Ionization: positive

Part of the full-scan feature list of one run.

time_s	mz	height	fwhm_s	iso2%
572	247.167	3.6e3	5	-
572	158.026	3.9e3	34	-
573	553.389	5.5e3	4	11
573	488.355	5.0e3	8	-
573	406.264	3.6e3	10	-
573	220.023	6.3e3	15	-
573	620.435	4.3e3	12	-
575	245.099	3.6e3	3	-
576	139.096	3.1e3	15	-
577	220.023	5.3e3	2	-
577	248.059	3.5e3	6	-
578	248.055	3.5e3	3	-
579	190.107	3.7e3	19	-
579	247.167	3.5e3	9	-
580	220.026	5.9e3	7	-
581	236.073	4.5e3	3	-
583	248.059	3.4e3	3	-
585	245.099	3.6e3	7	-
586	220.023	5.9e3	3	-
587	220.026	5.6e3	7	-
590	247.170	3.4e3	2	-
591	197.175	1.1e4	3	-
591	236.073	4.2e3	3	-
592	217.104	1.6e4	40	-
592	248.059	3.4e3	4	-
593	158.027	4.0e3	53	-
595	220.026	5.7e3	2	-
596	236.070	4.8e3	18	-
597	247.170	3.7e3	5	-
598	247.167	3.9e3	2	-
600	209.201	2.2e4	2	-
600	332.333	1.8e4	2	-
600	141.000	1.1e4	1	-
600	338.342	9.6e3	2	-
600	312.327	9.5e3	2	-
600	393.213	7.8e3	3	-
600	316.930	7.6e3	3	-
600	318.929	5.9e3	2	-
600	167.991	4.4e3	2	-
600	375.213	3.3e3	2	-
601	236.073	5.6e3	3	-
601	248.055	3.9e3	4	-
602	189.115	4.3e3	3	-
602	230.141	3.6e3	17	-
602	139.096	3.3e3	40	-
603	248.055	3.8e3	6	-
603	190.107	3.6e3	23	-
603	625.390	3.3e3	59	-
604	220.026	5.9e3	8	-
605	247.167	4.3e3	5	-
605	218.151	3.2e3	3	-
605	247.163	3.8e3	4	-
607	177.116	3.4e3	3	-
610	576.414	6.1e3	3	-
610	220.023	5.5e3	2	-
611	245.099	4.0e3	6	-
612	248.055	3.2e3	2	-
613	620.435	4.1e3	42	-
614	247.167	4.6e3	7	-
614	625.390	3.3e3	4	-
614	248.055	3.4e3	5	-
616	218.151	3.2e3	3	-
617	218.148	3.2e3	7	-
622	620.438	3.2e3	4	-
624	247.163	4.6e3	4	-
624	218.148	3.2e3	3	-
624	220.026	4.7e3	1	-
624	245.099	3.7e3	8	-
625	199.190	3.8e3	6	-
625	248.055	3.5e3	7	-
626	236.070	6.0e3	28	-
626	625.389	3.3e3	10	-
627	220.023	5.1e3	3	-
628	218.148	3.3e3	3	-
628	248.059	3.3e3	2	-
629	137.107	6.5e3	16	-
629	164.118	6.4e3	7	-
629	152.117	5.5e3	11	-
629	174.101	3.1e3	16	-
630	123.092	1.8e4	143	-
630	176.118	4.0e3	7	-
630	141.000	1.2e4	1	-
630	338.341	9.2e3	2	-
630	312.325	8.9e3	1	-
630	393.211	8.6e3	2	-
630	212.070	6.3e3	2	-
630	310.308	5.8e3	2	-
630	316.928	5.6e3	2	-
630	318.924	3.7e3	2	-
631	138.102	2.1e4	7	-
631	150.102	1.4e4	5	-
631	191.129	3.8e3	5	-
631	133.075	3.8e3	17	-
631	166.107	2.2e4	6	-
631	109.075	1.1e4	16	-
631	189.113	6.8e3	10	-
631	175.096	4.3e3	11	-
631	100.111	6.0e3	7	-
631	247.167	4.3e3	4	-
632	97.075	1.9e4	4	-
